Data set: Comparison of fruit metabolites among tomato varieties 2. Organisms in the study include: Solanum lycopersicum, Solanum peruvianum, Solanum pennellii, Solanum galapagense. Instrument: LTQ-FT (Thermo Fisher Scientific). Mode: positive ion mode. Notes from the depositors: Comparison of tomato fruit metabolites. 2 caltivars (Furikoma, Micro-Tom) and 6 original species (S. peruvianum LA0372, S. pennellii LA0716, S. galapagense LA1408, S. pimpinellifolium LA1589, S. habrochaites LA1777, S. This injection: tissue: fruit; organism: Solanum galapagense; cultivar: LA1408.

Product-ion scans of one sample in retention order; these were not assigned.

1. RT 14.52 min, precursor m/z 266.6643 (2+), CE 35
222.1155 18
223.1278 2
257.8132 100
258.7399 3
310.1903 13
311.2369 3

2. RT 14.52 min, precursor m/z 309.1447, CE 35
129.1017 9
130.0720 29
147.1375 100
163.1170 6
246.0889 11
263.0195 4
291.0572 2

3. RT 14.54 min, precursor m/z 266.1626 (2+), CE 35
184.1558 2
222.1442 26
223.1949 3
257.7401 100
310.2234 21
311.3245 3
367.3082 2

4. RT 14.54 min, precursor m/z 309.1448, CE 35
129.1082 12
130.1720 28
147.1635 100
163.1116 6
245.9106 14
263.1198 5
291.1996 3

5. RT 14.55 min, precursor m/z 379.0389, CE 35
309.9750 27
311.0553 100

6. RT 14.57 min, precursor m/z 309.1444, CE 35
129.1708 12
130.1647 27
147.0900 100
163.1205 6
246.0314 10
263.0406 3
291.1908 2

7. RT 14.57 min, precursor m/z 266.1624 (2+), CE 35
123.1112 5
184.1325 4
222.1316 80
223.2143 9
239.2387 3
257.7338 100
293.1985 6
310.1874 63
311.2446 10
367.2974 7

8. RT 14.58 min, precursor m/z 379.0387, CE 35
310.0248 36
310.9708 100

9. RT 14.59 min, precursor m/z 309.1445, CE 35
147.0981 100
163.0811 5
245.9658 13
262.9908 4

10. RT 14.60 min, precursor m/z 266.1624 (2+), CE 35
123.1941 6
184.1514 7
222.1428 100
223.2099 9
239.2009 2
257.7465 99
293.2895 7
310.1984 89
311.3013 13
367.2481 7
368.3335 2

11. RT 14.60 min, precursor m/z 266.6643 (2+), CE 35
123.1660 6
184.3978 7
222.1306 98
223.2467 14
239.2826 3
257.7901 100
293.2624 7
310.2065 83
311.2924 15
367.2634 6
368.3153 3

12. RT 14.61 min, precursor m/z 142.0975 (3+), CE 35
60.1092 5
96.2744 3
98.0670 36
100.1949 4
114.1173 8
121.6330 100
124.1457 35
125.1721 6
130.4596 26
133.2335 4
136.0603 11

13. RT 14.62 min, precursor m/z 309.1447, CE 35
129.1403 10
130.0954 31
147.1127 100
163.1298 6
245.9154 13
263.0316 4
291.2054 3

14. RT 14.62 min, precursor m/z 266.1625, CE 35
123.1393 4
184.2335 7
222.1373 91
223.2054 9
239.2233 3
257.7673 100

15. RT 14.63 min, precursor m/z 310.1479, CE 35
130.1246 39
131.1156 24
147.1030 100
148.0993 80
164.1483 4
177.0648 4
201.9557 5
204.0625 12
208.1395 3
209.1452 3
211.1529 2
224.9988 2
244.0513 15
246.0532 40
247.0626 22
264.0904 7
267.8773 25
281.9663 67
292.1707 11
293.2052 2

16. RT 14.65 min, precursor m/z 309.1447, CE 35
129.1132 9
130.0979 26
147.1279 100
163.1362 6
245.9123 13
263.0400 4
291.1159 4

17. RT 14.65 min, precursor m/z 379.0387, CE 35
310.0032 29
310.9608 100

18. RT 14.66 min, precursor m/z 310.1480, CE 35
131.0959 16
147.1269 66
164.0890 6
175.0088 3
177.1106 5
201.9578 7
204.0490 16
208.1067 5
209.1448 4
210.1476 2
211.0668 4
225.0110 2
240.1609 2
244.0293 28
245.1236 5
246.1104 52
247.1402 24
264.0880 7
267.9428 38
281.9715 100
292.0649 8
300.8820 3

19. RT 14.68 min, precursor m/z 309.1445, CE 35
130.1405 28
147.1202 100
163.0352 6
245.0508 3
246.0132 12
263.0708 4
281.0860 4
282.1261 2
291.2503 3

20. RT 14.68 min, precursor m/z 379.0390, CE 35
309.9455 30
310.9264 100

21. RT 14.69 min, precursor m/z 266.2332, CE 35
123.1632 3
176.9258 3
222.1528 31
223.2767 3
249.1937 4
257.7683 100

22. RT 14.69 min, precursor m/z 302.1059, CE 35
156.1092 9
181.1045 100
256.1444 4
257.0797 2
266.2679 2
284.1824 16
285.2046 6
293.0535 4
293.6776 3

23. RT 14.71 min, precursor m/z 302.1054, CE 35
110.1241 2
137.1521 2
181.1691 100
256.2939 2
284.0175 8
285.1077 4
292.6975 3

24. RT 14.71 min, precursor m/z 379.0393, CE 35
309.9799 31
310.9752 100

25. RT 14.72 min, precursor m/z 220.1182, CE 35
116.1505 4
174.1526 6
184.1025 28
202.0863 100

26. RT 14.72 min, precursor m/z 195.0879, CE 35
133.0790 4
138.0825 100
153.1625 3
154.0944 8
177.1431 19

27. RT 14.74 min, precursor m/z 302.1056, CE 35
156.0904 5
181.1369 100
284.0446 4
285.2491 5
292.9802 2

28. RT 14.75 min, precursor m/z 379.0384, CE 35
309.9330 29
310.9366 100

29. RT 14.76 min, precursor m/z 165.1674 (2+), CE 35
146.2025 4
156.6871 100
184.2399 4
203.3415 2

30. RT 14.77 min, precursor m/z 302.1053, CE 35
156.1784 9
163.1740 4
181.1605 100
220.7614 2
228.2072 9
244.1822 3
245.2441 4
256.1316 5
284.1870 19
285.3433 54
289.9839 2
290.8644 3
292.9072 9
293.8285 10

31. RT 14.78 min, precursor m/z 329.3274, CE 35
129.1304 43
203.2036 10
255.2511 100
311.3452 21
312.3538 17

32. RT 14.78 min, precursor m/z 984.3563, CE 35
286.1996 17
303.1486 2
304.2413 29
321.0478 24
322.1656 100
339.0786 56
363.2812 2
400.4568 3
444.3383 2
448.0244 6
466.2206 4
484.2092 6
500.9458 11
606.0864 4
610.4688 3
642.3237 8
660.1559 6
735.3866 4
768.2977 4
786.2295 7
804.3186 12
822.2780 44
930.2850 4
948.2455 6
966.2004 80

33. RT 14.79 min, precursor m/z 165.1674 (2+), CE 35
146.2172 4
148.2346 2
156.6881 100
184.1658 4

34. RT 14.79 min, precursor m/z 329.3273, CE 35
129.1711 46
255.2654 100
311.3250 19

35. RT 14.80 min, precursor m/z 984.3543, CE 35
286.2702 14
303.0825 5
304.1174 40
321.0930 32
322.1307 100
338.4157 12
339.1035 28
465.0740 3
466.0851 6
484.1363 8
498.1735 3
501.2842 5
606.2544 8
624.1779 2
642.2928 4
660.2725 7
732.5174 3
768.4016 3
786.0746 9
804.2375 27
808.3043 3
822.1244 53
882.4486 3
904.2097 3
930.2374 3
948.2023 8
966.1044 66

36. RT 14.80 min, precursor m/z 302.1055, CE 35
110.1257 4
112.0887 6
173.9965 6
181.1624 100
203.2543 5
212.2342 3
214.2654 13
222.1885 2
228.1620 47
245.2931 12
246.1519 2
256.2400 10
257.0303 7
261.7818 3
266.3285 6
270.3145 4
271.2121 3
274.1050 5
284.2632 66
287.0344 8
292.9215 16
293.7919 17

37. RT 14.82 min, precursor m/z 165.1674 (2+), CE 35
146.1788 3
148.2727 2
156.7018 100
184.2500 4
203.3399 2

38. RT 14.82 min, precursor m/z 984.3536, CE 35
286.1121 11
304.2627 44
321.1530 27
322.1808 100
339.0579 51
364.2793 5
426.2205 4
430.2187 4
448.1590 4
462.0436 4
465.0113 11
466.2182 10
484.0766 12
498.3873 3
500.5536 8
501.2771 11
624.1918 7
642.1569 6
660.3140 9
768.1110 4
785.9579 8
804.1111 26
804.7679 4
808.3741 5
822.1980 47
930.4176 7
948.3547 14
966.1799 72

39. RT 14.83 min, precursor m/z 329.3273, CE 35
184.1599 26
203.2586 11
253.0736 2
255.2846 100
311.3116 20

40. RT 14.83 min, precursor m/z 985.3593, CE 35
286.1079 16
304.2370 35
321.2030 16
322.1831 100
323.2811 9
325.0792 4
339.0340 57
340.1466 7
448.1657 10
466.0225 10
480.2030 4
484.1200 11
498.2510 9
500.8457 12
642.1793 9
643.1157 5
660.2327 8
786.2699 7
787.3984 7
804.2390 18
805.2411 13
822.1992 38
823.1599 16
930.3265 7
948.1628 15
949.1160 12
966.2487 60
967.2957 30

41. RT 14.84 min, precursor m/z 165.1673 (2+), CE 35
146.2553 2
148.2260 2
156.6819 100
184.1608 3

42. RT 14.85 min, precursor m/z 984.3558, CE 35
286.1635 16
303.1210 4
304.1291 39
321.1619 32
322.1543 100
335.9163 3
338.9628 44
430.3513 4
448.1896 9
462.0056 3
464.7531 5
466.2851 9
480.2527 8
484.3856 8
498.2797 14
500.6757 10
606.0146 6
616.2829 3
628.0479 4
642.3262 9
660.1395 7
768.2458 13
786.2939 12
804.2146 23
808.4448 4
822.1128 37
948.2007 25
966.2300 69

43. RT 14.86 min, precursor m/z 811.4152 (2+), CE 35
308.2316 3
456.2656 2
665.8467 5
666.5721 10
679.8640 12
680.4908 58
681.4208 4
723.0421 14
727.9034 5
728.5768 3
736.3765 12
737.0259 100
737.9500 5
788.3483 15
789.0233 10
793.9689 10
802.0648 3
994.3347 3
995.4216 5
1065.4685 3
1066.5002 8
1067.4916 2
1164.5171 7
1165.5460 20
1166.5066 8
1221.5162 4
1222.4226 8

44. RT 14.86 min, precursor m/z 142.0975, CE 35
85.9811 2
96.0840 8
98.0373 100
101.0542 7
114.0528 22
115.0228 5
124.0947 81
125.0722 19
133.0381 14
136.1215 4

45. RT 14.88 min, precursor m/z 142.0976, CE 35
60.0556 18
82.0381 5
86.0358 3
98.0849 100
101.0565 4
112.0605 5
113.9954 19
115.1575 6
123.1006 3
124.1442 66
125.1287 15

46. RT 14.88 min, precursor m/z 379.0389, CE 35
309.9142 32
310.9119 100

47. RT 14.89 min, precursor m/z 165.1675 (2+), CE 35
146.1881 3
156.7083 100
184.1903 3

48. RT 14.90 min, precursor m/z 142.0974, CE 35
69.0883 3
83.0948 3
83.9866 4
95.0909 3
97.0106 7
98.0770 100
100.9978 9
107.1029 15
112.9602 5
114.1520 21

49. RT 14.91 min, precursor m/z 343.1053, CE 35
127.1187 4
181.1581 29
185.1262 10
213.1688 5
218.2208 4
227.8329 7
231.0487 11
240.1535 27
241.3062 6
242.1927 5
261.9442 5
268.1296 97
272.1265 16
274.1003 25
275.1512 34
278.7140 8
282.9934 7
297.2128 21
301.9872 37
303.9974 7
307.1200 23
308.1970 5
319.8396 9
325.0114 100
326.1265 4
328.0147 8
330.7271 13
334.2524 32

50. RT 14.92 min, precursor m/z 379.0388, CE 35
233.2344 3
310.0520 39
310.9621 100

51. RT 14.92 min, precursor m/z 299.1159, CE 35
109.1387 3
119.0663 5
127.0992 24
135.1093 3
169.1233 7
170.1619 3
182.1868 8
189.0751 4
207.1694 9
208.9641 5
214.1811 4
218.0348 3
227.1482 4
249.1442 2
252.0936 2
253.2144 100
259.1057 5
259.8082 5
261.0490 3
263.1934 6
271.2294 15
274.2422 18
278.2328 25
281.2675 76
282.2856 50
288.9916 11
290.0221 37
